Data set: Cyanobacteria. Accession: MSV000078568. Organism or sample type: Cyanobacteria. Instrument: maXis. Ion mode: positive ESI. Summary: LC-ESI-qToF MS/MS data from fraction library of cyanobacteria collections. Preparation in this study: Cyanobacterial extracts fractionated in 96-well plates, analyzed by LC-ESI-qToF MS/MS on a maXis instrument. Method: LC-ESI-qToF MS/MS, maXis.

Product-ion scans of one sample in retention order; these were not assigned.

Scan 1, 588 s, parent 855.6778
{"ms2": [[495.5553, 0.081], [494.5662, 0.209], [467.5324, 0.091], [457.3311, 0.324], [447.3435, 0.198], [443.3253, 0.122], [440.3189, 0.372], [439.3144, 1.000], [436.3478, 0.225], [435.3424, 0.115], [431.2982, 0.130], [430.9010, 0.083], [429.3313, 0.093], [227.0872, 0.091]]}

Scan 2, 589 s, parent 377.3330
{"ms2": [[375.3061, 0.171], [375.2427, 0.118], [361.3140, 0.216], [255.2269, 0.132], [253.1936, 0.130], [251.1774, 0.258], [209.1566, 0.157], [197.1310, 0.133], [171.1142, 0.154], [159.1143, 0.279], [158.1026, 0.181], [157.0993, 1.000], [155.0822, 0.122], [142.0757, 0.125]]}

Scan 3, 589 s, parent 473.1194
{"ms2": [[471.3423, 0.061], [471.1025, 1.000], [458.3343, 0.093], [417.3794, 0.063], [330.2177, 0.060], [303.2495, 0.061], [220.0726, 0.063], [208.1130, 0.058], [174.1062, 0.090], [173.1173, 0.060], [172.1140, 0.385], [118.0450, 0.087], [116.0538, 0.144], [93.0769, 0.058]]}

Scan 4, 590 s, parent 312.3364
{"ms2": [[310.3084, 1.000], [271.2914, 0.750], [271.2652, 0.729], [270.2794, 0.729], [247.0233, 0.729], [233.1528, 0.875], [213.0694, 0.875], [156.9584, 0.896], [127.0868, 0.917], [125.0999, 0.875]]}

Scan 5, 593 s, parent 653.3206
{"ms2": [[651.4307, 0.445], [651.2999, 0.630], [635.2730, 0.541], [594.2635, 0.407], [575.2573, 0.356], [566.2796, 1.000], [550.2783, 0.430], [504.2527, 0.407], [466.2306, 0.430], [451.2143, 0.541], [450.2719, 0.437], [449.2614, 0.370], [385.1848, 0.370], [238.0155, 0.363]]}

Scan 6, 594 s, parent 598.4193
{"ms2": [[596.4261, 0.719], [595.9177, 1.000], [587.4034, 0.573], [559.3718, 0.512], [557.3306, 0.561], [532.0988, 0.561], [465.2141, 0.561], [456.3190, 0.524], [399.2407, 0.549], [362.2361, 0.512], [360.2387, 0.561], [336.2626, 0.537], [329.2481, 0.524], [297.8795, 0.634]]}

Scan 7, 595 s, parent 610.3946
{"ms2": [[608.3765, 0.203], [607.4025, 0.229], [607.3466, 0.597], [591.4766, 0.168], [576.8761, 0.384], [576.3843, 0.255], [531.4604, 0.152], [444.7264, 0.165], [363.2280, 0.423], [362.2287, 1.000], [330.2816, 0.152], [286.0480, 0.158], [243.1337, 0.245], [157.0251, 0.158]]}

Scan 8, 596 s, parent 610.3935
{"ms2": [[608.3580, 0.818], [607.3539, 1.000], [607.2505, 0.182], [577.8867, 0.235], [577.3816, 0.189], [576.8817, 0.683], [576.3828, 0.847], [455.2963, 0.253], [421.2668, 0.224], [414.1886, 0.249], [363.2285, 0.206], [362.2302, 0.584], [303.1761, 0.182], [283.3149, 0.171]]}

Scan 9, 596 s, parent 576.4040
{"ms2": [[574.3932, 1.000], [573.9183, 0.364], [573.3406, 0.333], [569.4108, 0.440], [550.2924, 0.341], [545.4507, 0.341], [531.2538, 0.576], [522.3195, 0.333], [439.2581, 0.386], [347.2830, 0.386], [306.8922, 0.333], [289.2656, 0.440], [189.9826, 0.348], [177.1113, 0.333]]}

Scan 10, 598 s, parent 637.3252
{"ms2": [[635.4098, 0.114], [620.2947, 0.258], [619.2889, 0.773], [588.2663, 0.120], [587.2597, 0.376], [560.2689, 0.190], [559.2691, 1.000], [503.2416, 0.160], [486.2356, 0.114], [473.2268, 0.097], [459.2149, 0.101], [422.2371, 0.149], [407.2216, 0.155], [226.9488, 0.129]]}

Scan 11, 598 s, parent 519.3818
{"ms2": [[517.8218, 0.546], [477.2927, 0.523], [455.3113, 1.000], [417.2458, 0.591], [405.2893, 0.546], [375.2503, 0.477], [332.2641, 0.511], [270.3168, 0.966], [270.2901, 0.546], [229.2365, 0.580], [195.1087, 0.477], [162.9059, 0.534], [130.0680, 0.511], [128.0758, 0.761]]}

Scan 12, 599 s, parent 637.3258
{"ms2": [[635.1448, 0.248], [634.1503, 0.192], [620.2915, 0.485], [619.2902, 0.883], [587.2639, 0.314], [578.2888, 0.081], [577.2779, 0.127], [560.2710, 0.379], [559.2692, 1.000], [549.2847, 0.105], [503.2411, 0.120], [485.2382, 0.133], [473.2328, 0.131], [459.2102, 0.156]]}

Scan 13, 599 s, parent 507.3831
{"ms2": [[505.4197, 0.354], [505.3432, 0.594], [465.3616, 0.354], [442.3007, 0.354], [397.2152, 0.323], [360.0240, 0.406], [264.1559, 0.316], [256.3132, 0.323], [255.0327, 0.331], [242.2830, 0.376], [232.1325, 0.331], [227.0238, 0.497], [226.9533, 0.384], [179.0633, 1.000]]}

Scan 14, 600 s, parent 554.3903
{"ms2": [[552.4275, 0.662], [552.3936, 1.000], [552.3636, 0.770], [552.3027, 0.608], [543.8924, 0.716], [543.4078, 0.554], [543.3753, 0.527], [518.8413, 0.527], [444.2451, 0.608], [417.2285, 0.608], [344.2464, 0.527], [231.0995, 0.527], [152.0769, 0.513], [85.0359, 0.649]]}

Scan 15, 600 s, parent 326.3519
{"ms2": [[285.2774, 0.160], [284.1802, 0.121], [279.2294, 0.179], [271.2812, 0.107], [257.2640, 0.157], [256.2609, 1.000], [242.2507, 0.107], [230.8575, 0.102], [172.1719, 0.113], [158.1499, 0.129], [151.0184, 0.107], [139.1113, 0.118], [117.9627, 0.143], [100.0742, 0.127]]}

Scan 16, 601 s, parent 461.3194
{"ms2": [[459.7783, 0.666], [458.4690, 0.633], [443.2802, 0.616], [421.3044, 1.000], [421.2545, 0.616], [419.0229, 0.933], [401.2798, 0.700], [382.2960, 0.650], [372.2754, 0.683], [361.2785, 0.700], [263.9906, 0.600], [226.9546, 0.933], [159.1199, 0.733], [95.0476, 0.733]]}

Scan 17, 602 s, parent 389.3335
{"ms2": [[387.2563, 0.376], [375.3251, 1.000], [373.3032, 0.324], [349.3250, 0.607], [348.3247, 0.798], [305.2231, 0.445], [251.1792, 0.803], [250.1662, 0.381], [249.1607, 0.971], [234.1393, 0.433], [223.1484, 0.428], [175.1459, 0.381], [147.1131, 0.404], [123.1172, 0.457]]}

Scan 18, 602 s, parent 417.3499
{"ms2": [[415.3195, 0.329], [401.3269, 0.126], [400.3279, 0.491], [399.3228, 1.000], [381.3119, 0.128], [371.3258, 0.155], [287.2750, 0.183], [223.1832, 0.126], [197.1376, 0.126], [175.1433, 0.110], [148.9779, 0.130], [133.0997, 0.112], [123.0773, 0.121], [121.1047, 0.137]]}

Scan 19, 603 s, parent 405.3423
{"ms2": [[390.3246, 0.274], [389.3184, 1.000], [303.2272, 0.192], [291.2624, 0.127], [251.1841, 0.187], [250.1689, 0.114], [249.1616, 0.167], [235.1485, 0.163], [222.1327, 0.152], [211.1469, 0.114], [210.1387, 0.160], [209.1249, 0.132], [195.1094, 0.140], [157.0987, 0.154]]}

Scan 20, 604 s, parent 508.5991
{"ms2": [[506.5544, 1.000], [496.8733, 0.484], [483.3445, 0.624], [465.3277, 0.634], [439.3255, 0.473], [439.2254, 0.473], [433.3469, 0.494], [405.2454, 0.484], [335.2568, 0.484], [326.2546, 0.645], [317.8111, 0.537], [213.0721, 0.505], [188.1056, 0.527], [155.0689, 0.548]]}

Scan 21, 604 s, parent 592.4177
{"ms2": [[590.4445, 0.819], [590.3838, 0.764], [589.4184, 0.764], [565.2918, 0.723], [553.3328, 0.861], [546.2774, 0.736], [545.2911, 0.889], [516.3963, 0.723], [455.3087, 1.000], [341.2529, 0.709], [309.1283, 0.833], [293.2028, 0.709], [263.0379, 0.806], [205.1602, 0.667]]}

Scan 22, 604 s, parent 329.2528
{"ms2": [[327.3399, 0.484], [327.1576, 0.432], [307.1228, 0.368], [304.2866, 0.463], [287.2781, 0.432], [286.2800, 1.000], [285.2717, 0.337], [284.8115, 0.421], [269.2690, 0.537], [256.2580, 0.347], [246.9418, 0.558], [219.1905, 0.421], [137.0556, 0.495], [111.1319, 0.389]]}

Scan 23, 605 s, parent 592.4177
{"ms2": [[590.3779, 1.000], [589.3777, 0.300], [555.3841, 0.227], [545.2796, 0.232], [530.4017, 0.300], [526.8246, 0.227], [440.2191, 0.246], [342.2383, 0.386], [338.2473, 0.266], [321.3481, 0.266], [245.1032, 0.237], [227.1441, 0.222], [202.0222, 0.256], [158.9622, 0.222]]}

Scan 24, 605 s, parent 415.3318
{"ms2": [[413.2811, 0.468], [413.0763, 0.344], [412.3585, 0.285], [412.3040, 0.307], [399.3210, 1.000], [398.3397, 0.301], [383.1730, 0.285], [377.3192, 0.296], [331.2922, 0.333], [281.2222, 0.274], [204.1097, 0.263], [183.1190, 0.333], [163.1111, 0.296], [151.1091, 0.301]]}

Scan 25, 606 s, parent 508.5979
{"ms2": [[505.3371, 0.841], [487.3347, 0.797], [471.8027, 0.710], [469.3236, 0.957], [371.1558, 0.710], [357.0698, 0.710], [336.2458, 0.725], [301.8510, 0.696], [284.3282, 0.783], [176.9846, 0.710], [170.9961, 1.000], [168.0807, 0.942], [155.0938, 0.797], [151.0439, 0.710]]}

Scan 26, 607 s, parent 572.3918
{"ms2": [[570.4123, 0.699], [570.3610, 1.000], [569.3988, 0.538], [551.3928, 0.559], [507.4613, 0.505], [448.3025, 0.495], [382.9387, 0.656], [353.0151, 0.613], [326.3046, 0.495], [304.3107, 0.505], [267.2731, 0.775], [198.1283, 0.495], [137.1301, 0.495], [105.0669, 0.495]]}

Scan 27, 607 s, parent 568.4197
{"ms2": [[566.4324, 0.636], [550.3849, 0.705], [532.3734, 0.705], [507.3940, 0.568], [506.3996, 0.716], [392.3317, 0.602], [362.9255, 1.000], [336.2048, 0.568], [314.2484, 0.875], [257.1507, 0.602], [256.2132, 0.659], [226.9489, 0.818], [213.1359, 0.534], [158.9584, 0.830]]}

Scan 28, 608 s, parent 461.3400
{"ms2": [[459.3788, 0.393], [459.3342, 1.000], [446.3281, 0.401], [440.3532, 0.624], [425.3237, 0.376], [414.0187, 0.410], [402.7766, 0.401], [402.1697, 0.393], [361.3356, 0.376], [329.2378, 0.572], [197.0903, 0.427], [181.0440, 0.658], [167.0241, 0.410], [158.9623, 0.436]]}

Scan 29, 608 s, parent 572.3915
{"ms2": [[569.3731, 0.871], [552.3852, 0.614], [551.6183, 0.715], [507.3945, 1.000], [489.7422, 0.671], [465.1976, 0.600], [433.7651, 0.715], [376.2108, 0.657], [375.3311, 0.728], [320.8090, 0.700], [275.1237, 0.614], [216.7926, 0.686], [125.0930, 0.800], [105.0649, 0.643]]}

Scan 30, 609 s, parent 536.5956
{"ms2": [[503.3044, 0.865], [494.3117, 1.000], [452.7891, 0.980], [434.3456, 0.923], [423.9840, 0.808], [363.7838, 0.808], [345.0687, 0.884], [301.8228, 0.884], [283.2883, 0.808], [282.2791, 0.980], [277.1777, 0.827], [215.2127, 0.846], [206.0990, 0.769], [204.0554, 0.788]]}

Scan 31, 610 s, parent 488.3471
{"ms2": [[486.5157, 1.000], [485.3429, 0.545], [473.2722, 0.355], [458.0042, 0.339], [385.3215, 0.454], [375.2881, 0.347], [351.6915, 0.496], [236.1613, 0.388], [188.0969, 0.331], [187.1427, 0.388], [187.0120, 0.430], [181.0531, 0.380], [172.1193, 0.380], [133.0974, 0.355]]}

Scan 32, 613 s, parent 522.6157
{"ms2": [[520.5764, 0.938], [520.3615, 0.451], [519.3616, 0.895], [488.8413, 0.327], [482.3392, 0.401], [481.3266, 0.507], [477.2807, 0.333], [455.3122, 0.747], [320.8584, 0.482], [270.3159, 1.000]]}

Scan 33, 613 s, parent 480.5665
{"ms2": [[478.3130, 0.238], [477.3279, 0.277], [461.3709, 0.193], [441.3245, 1.000], [439.3204, 0.223], [433.3705, 0.213], [415.2904, 0.203], [407.3625, 0.228], [351.2029, 0.272], [284.1425, 0.208], [256.3082, 0.198], [252.1225, 0.208], [157.0152, 0.233], [107.9689, 0.213]]}

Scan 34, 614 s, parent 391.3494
{"ms2": [[389.3298, 0.271], [350.2437, 0.213], [251.1706, 0.258], [233.1269, 0.209], [211.1437, 1.000], [197.1437, 0.200], [195.1135, 0.697], [163.1074, 0.338], [157.0989, 0.840], [155.0797, 0.293], [151.0718, 0.209], [149.1332, 0.235], [139.1453, 0.209], [111.1147, 0.200]]}

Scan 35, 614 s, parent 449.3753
{"ms2": [[447.3466, 0.425], [432.3541, 0.147], [431.3429, 0.454], [410.3340, 0.155], [408.3636, 0.167], [408.3176, 0.157], [347.2518, 0.266], [335.2724, 0.169], [333.2352, 0.150], [320.2278, 0.138], [319.2218, 1.000], [318.2146, 0.251], [307.2271, 0.174], [222.1524, 0.152]]}

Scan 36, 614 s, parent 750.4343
{"ms2": [[713.3815, 0.054], [712.3793, 0.207], [711.3799, 0.355], [710.3814, 0.484], [709.3767, 1.000], [695.3478, 0.040], [694.3527, 0.073], [693.3440, 0.076]]}

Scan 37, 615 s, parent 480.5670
{"ms2": [[478.5257, 0.651], [478.3065, 0.858], [477.3095, 0.889], [444.7978, 0.730], [442.3120, 0.762], [439.3131, 1.000], [383.3195, 0.651], [344.7722, 0.699], [288.9064, 0.826], [266.1029, 0.810], [256.3082, 0.651], [246.1222, 0.715], [158.9615, 0.651], [139.0382, 0.635]]}

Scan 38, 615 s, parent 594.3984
{"ms2": [[592.3860, 1.000], [591.3684, 0.842], [477.2871, 0.710], [456.8358, 0.553], [444.8188, 0.421], [437.2917, 0.614], [376.8472, 0.597], [362.9331, 0.395], [275.1627, 0.588], [260.0660, 0.377], [241.0835, 0.377], [162.0631, 0.377], [156.0863, 0.395], [136.1154, 0.412]]}

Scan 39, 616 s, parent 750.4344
{"ms2": [[713.3860, 0.041], [712.3812, 0.310], [711.3773, 0.470], [710.3807, 0.471], [709.3776, 1.000]]}

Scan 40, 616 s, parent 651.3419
{"ms2": [[648.4424, 0.415], [634.3032, 0.247], [633.3101, 0.315], [605.2700, 0.193], [588.2616, 0.183], [587.2579, 0.665], [579.2951, 0.206], [578.2721, 0.198], [561.2838, 0.245], [560.2728, 0.711], [559.2687, 1.000], [504.2498, 0.284], [422.2570, 0.242], [263.1244, 0.175]]}

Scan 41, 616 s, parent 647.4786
{"ms2": [[644.4280, 0.143], [640.2944, 0.141], [633.3055, 0.400], [587.2614, 0.500], [577.2778, 0.212], [560.2682, 0.524], [559.2705, 1.000], [549.2834, 0.219], [515.2328, 0.136], [513.2297, 0.157], [485.2236, 0.219], [473.2285, 0.133], [441.2803, 0.148], [422.2474, 0.174]]}

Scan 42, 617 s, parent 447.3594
{"ms2": [[445.3249, 0.669], [444.8264, 0.449], [444.3044, 0.326], [429.3318, 1.000], [409.3382, 0.444], [289.2509, 1.000], [288.2462, 0.396], [242.9216, 0.594], [226.9501, 0.342], [205.0814, 0.364], [193.0803, 0.990], [170.1020, 0.503], [164.0779, 0.562], [109.0498, 0.289]]}

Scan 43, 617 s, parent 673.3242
{"ms2": [[656.3094, 0.479], [655.2940, 0.438], [627.2638, 0.843], [600.2582, 0.785], [599.2634, 1.000], [583.2700, 0.454], [560.2938, 0.818], [559.3071, 0.413], [555.2350, 0.529], [537.2176, 0.686], [499.1964, 0.612], [489.3024, 0.405], [451.3147, 0.463], [133.0656, 0.405]]}

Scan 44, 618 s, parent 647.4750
{"ms2": [[633.3069, 0.426], [588.2650, 0.145], [587.2616, 0.176], [579.2874, 0.144], [560.2708, 0.203], [559.2687, 1.000], [550.2798, 0.098], [549.2867, 0.125], [503.2381, 0.206], [487.2504, 0.096], [485.2335, 0.134], [473.2365, 0.134], [344.3669, 0.093], [179.1118, 0.104]]}

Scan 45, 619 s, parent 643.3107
{"ms2": [[641.4406, 0.968], [641.2737, 0.645], [639.6567, 0.645], [540.2408, 0.645], [469.1750, 0.645], [441.2747, 0.694], [413.3877, 0.677], [361.1696, 0.677], [311.2527, 0.710], [291.1143, 0.645], [291.0088, 0.726], [271.1701, 1.000], [268.9851, 0.694], [161.0164, 0.871]]}

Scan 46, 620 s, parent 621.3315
{"ms2": [[594.2785, 0.064], [593.2740, 0.167], [563.2880, 0.089], [562.2859, 0.382], [561.2831, 1.000], [534.2558, 0.057], [533.2518, 0.104], [505.2216, 0.053], [487.2436, 0.051], [461.2301, 0.162], [460.2212, 0.131], [459.2121, 0.050], [447.2139, 0.048], [146.1151, 0.054]]}

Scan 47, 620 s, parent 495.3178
{"ms2": [[270.3129, 0.787], [242.2784, 1.000]]}

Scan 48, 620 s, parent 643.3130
{"ms2": [[641.5445, 0.515], [641.4194, 0.453], [543.2207, 0.526], [539.2358, 0.897], [537.2345, 0.412], [527.4896, 0.464], [527.1998, 0.557], [499.1147, 0.412], [469.2190, 0.660], [434.3073, 0.484], [375.2377, 0.526], [347.1631, 0.433], [238.1197, 0.412], [173.0788, 1.000]]}

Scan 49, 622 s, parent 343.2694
{"ms2": [[341.3598, 1.000], [341.2542, 0.425], [341.2090, 0.329], [325.2735, 0.616], [319.3348, 0.616], [313.2957, 0.630], [300.2963, 0.493], [299.2908, 0.795], [298.3100, 0.438], [255.2821, 0.411], [201.1825, 0.740], [194.2060, 0.479]]}

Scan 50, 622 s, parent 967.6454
{"ms2": [[666.2642, 0.178], [665.2662, 0.188], [645.2871, 0.178], [644.2877, 0.537], [643.2856, 0.735], [576.3983, 0.240], [542.4475, 0.147], [524.6100, 0.219], [523.5930, 0.153], [496.5698, 0.151], [496.2970, 0.186], [495.5618, 0.696], [495.3014, 0.595], [494.5642, 1.000]]}

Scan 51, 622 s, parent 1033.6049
{"ms2": [[1031.6606, 0.054], [740.2613, 0.052], [673.2988, 0.071], [665.2938, 0.056], [645.2902, 0.139], [644.2889, 0.380], [643.2870, 1.000], [608.3941, 0.054], [495.3344, 0.085], [494.5637, 0.058], [467.5487, 0.060], [373.2979, 0.063], [195.0335, 0.063], [160.0727, 0.058]]}

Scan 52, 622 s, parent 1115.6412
{"ms2": [[688.4711, 0.068], [685.6591, 0.086], [685.4385, 0.091], [675.3121, 0.069], [645.2861, 0.167], [644.2909, 0.495], [643.2871, 1.000], [623.3098, 0.150], [622.3067, 0.515], [621.3044, 0.880], [473.1075, 0.084], [470.5014, 0.069], [419.2921, 0.066], [389.2390, 0.066]]}

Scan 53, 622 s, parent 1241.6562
{"ms2": [[1037.9929, 0.076], [651.0323, 0.071], [644.2907, 0.085], [643.2845, 0.141], [624.3079, 0.074], [623.3060, 0.093], [622.3818, 0.111], [622.3073, 0.693], [621.3094, 1.000], [620.2886, 0.074], [580.6414, 0.071], [576.2899, 0.086], [160.1208, 0.074], [139.0338, 0.088]]}

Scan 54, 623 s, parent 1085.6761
{"ms2": [[660.2501, 0.094], [659.4685, 0.066], [659.2670, 0.125], [645.2885, 0.148], [644.4217, 0.049], [644.2914, 0.478], [643.2867, 1.000], [643.2097, 0.054], [622.3097, 0.125], [621.3046, 0.446], [506.3927, 0.052], [461.3847, 0.049], [95.0515, 0.060], [91.9053, 0.049]]}

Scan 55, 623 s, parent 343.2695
{"ms2": [[341.3487, 0.645], [341.2737, 0.505], [341.1352, 0.645], [318.3045, 0.402], [300.2948, 0.925], [299.2930, 1.000], [282.2811, 0.505], [271.2683, 0.392], [254.2842, 0.851], [149.1337, 0.523], [138.1319, 0.505], [123.1197, 0.420], [107.9634, 0.458], [97.1001, 0.430]]}

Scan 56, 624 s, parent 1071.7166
{"ms2": [[645.2920, 0.110], [644.2919, 0.552], [643.2897, 1.000]]}

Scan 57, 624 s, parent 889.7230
{"ms2": [[469.3243, 0.181], [461.3275, 0.182], [457.3264, 0.098], [451.3729, 0.462], [448.3443, 0.202], [447.3423, 1.000], [429.3272, 0.092], [397.3429, 0.077], [289.2450, 0.187], [233.1162, 0.069], [219.0992, 0.095], [193.0834, 0.095], [152.0663, 0.083], [151.0356, 0.075]]}

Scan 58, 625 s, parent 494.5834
{"ms2": [[492.5457, 1.000], [491.3293, 0.660], [242.2831, 0.634]]}

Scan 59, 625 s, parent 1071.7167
{"ms2": [[645.2872, 0.114], [644.2915, 0.532], [643.2886, 1.000], [607.3886, 0.045], [570.2477, 0.044], [534.2003, 0.042], [314.2056, 0.043]]}

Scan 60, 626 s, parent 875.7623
{"ms2": [[872.6666, 0.043], [469.3284, 0.072], [466.5373, 0.041], [453.3336, 0.099], [452.3777, 0.130], [451.3744, 1.000], [448.3402, 0.108], [447.3428, 0.204], [432.3481, 0.041], [431.3468, 0.093], [413.3348, 0.043], [227.0599, 0.050], [206.0862, 0.049], [205.0846, 0.107]]}
